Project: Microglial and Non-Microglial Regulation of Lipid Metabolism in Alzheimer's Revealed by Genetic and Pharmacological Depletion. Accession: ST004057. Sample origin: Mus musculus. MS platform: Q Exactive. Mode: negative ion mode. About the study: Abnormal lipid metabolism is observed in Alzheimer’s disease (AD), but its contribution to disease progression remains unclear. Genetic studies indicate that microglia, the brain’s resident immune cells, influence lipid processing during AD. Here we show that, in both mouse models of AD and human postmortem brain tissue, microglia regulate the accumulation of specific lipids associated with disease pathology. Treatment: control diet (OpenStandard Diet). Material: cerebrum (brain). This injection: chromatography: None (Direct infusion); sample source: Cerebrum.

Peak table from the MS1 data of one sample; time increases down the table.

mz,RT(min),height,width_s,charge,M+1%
758.531,2.01,2.6e4,4,-,-
844.604,2.01,2.6e4,4,-,-
854.494,2.01,2.6e4,4,-,-
559.455,2.01,2.6e4,3,-,-
721.500,2.01,2.6e4,4,-,-
592.965,2.01,2.6e4,6,-,-
569.130,2.01,2.5e4,3,-,-
772.483,2.01,2.5e4,4,2,93
670.957,2.01,2.5e4,3,-,-
667.495,2.01,2.4e4,3,-,-
703.402,2.01,2.4e4,3,-,-
581.513,2.01,2.3e4,8,-,-
643.381,2.01,2.3e4,4,-,-
728.902,2.01,2.3e4,3,-,-
982.840,2.01,2.2e4,4,-,-
638.951,2.01,2.2e4,5,-,-
739.168,2.01,2.2e4,4,3,121
588.954,2.01,2.2e4,5,-,-
571.381,2.01,2.2e4,4,-,-
653.479,2.01,2.2e4,4,-,-
758.495,2.01,2.1e4,3,-,-
597.957,2.01,2.1e4,2,-,-
910.935,2.01,2.0e4,3,-,-
598.358,2.01,2.0e4,4,-,-
727.947,2.01,2.0e4,5,-,-
804.953,2.01,1.9e4,3,-,-
689.393,2.01,1.9e4,10,-,-
568.967,2.01,1.8e4,4,-,-
566.968,2.01,1.6e4,5,-,-
683.936,2.01,1.5e4,5,-,-
775.932,2.01,9.0e4,4,2,51
825.929,2.01,8.0e4,4,-,-
680.954,2.01,7.7e4,4,-,-
572.262,2.01,6.6e4,3,-,-
960.932,2.01,6.2e4,4,-,-
748.474,2.01,5.5e4,4,-,-
936.936,2.01,4.7e4,4,-,-
676.441,2.01,4.3e4,3,-,-
941.802,2.01,4.0e4,3,1,57
557.199,2.01,4.0e4,3,-,-
722.450,2.01,3.6e4,3,-,-
687.858,2.01,3.6e4,3,-,-
780.948,2.01,3.1e4,3,-,-
747.477,2.01,3.0e4,5,-,-
826.431,2.01,3.0e4,4,-,-
704.958,2.01,2.9e4,3,-,-
841.499,2.01,2.8e4,3,-,-
692.444,2.01,2.7e4,3,-,-
606.887,2.01,2.6e4,5,-,-
793.435,2.01,2.6e4,4,-,-
836.576,2.01,2.3e4,5,-,-
678.905,2.01,2.3e4,4,-,-
735.455,2.01,2.1e4,3,-,-
645.910,2.01,1.9e4,4,-,-
659.449,2.01,1.9e4,5,-,-
646.952,2.01,1.8e4,5,-,-
751.545,2.01,1.8e4,3,-,-
711.902,2.01,1.8e4,5,-,-
812.578,2.01,1.4e4,5,-,-
816.529,2.01,1.3e4,3,-,-
691.943,2.02,9.5e4,3,-,-
804.515,2.02,8.9e4,4,1,48
709.368,2.02,7.6e4,4,1,46
808.928,2.02,6.7e4,4,1,64
768.954,2.02,6.4e4,4,-,-
738.505,2.02,5.1e4,4,2,66
557.334,2.02,4.9e4,4,-,-
795.441,2.02,3.7e4,5,-,-
586.278,2.02,3.7e4,3,-,-
976.926,2.02,2.8e4,5,-,-
802.956,2.02,2.3e4,4,-,-
738.944,2.02,1.8e4,5,-,-
662.516,2.02,1.6e4,4,-,-
859.471,2.04,6.9e3,3,-,-
794.947,2.07,1.1e4,3,-,-
771.490,2.09,1.9e4,6,-,-
554.350,2.09,1.7e4,4,-,-
749.492,2.10,6.3e4,3,-,-
667.495,2.10,3.5e4,12,-,-
664.346,2.10,2.8e4,5,-,-
850.521,2.10,2.6e4,4,-,-
786.482,2.10,2.6e4,5,-,-
596.441,2.10,2.5e4,5,-,-
659.401,2.10,2.3e4,3,-,-
582.426,2.10,2.3e4,5,-,-
556.947,2.10,2.2e4,3,-,-
757.474,2.10,1.9e4,6,-,-
653.961,2.10,1.9e4,6,-,-
617.386,2.10,1.6e4,5,-,-
872.922,2.10,1.6e4,6,-,-
738.944,2.10,1.5e4,5,-,-
791.938,2.11,9.9e4,2,-,-
887.476,2.11,9.8e4,2,-,-
593.448,2.11,9.7e4,5,-,-
708.935,2.11,9.6e4,11,-,-
771.392,2.11,9.6e4,2,1,33
667.942,2.11,9.4e4,3,-,-
888.555,2.11,9.2e4,2,-,-
808.547,2.11,8.9e4,4,-,-
632.328,2.11,8.8e4,3,-,-
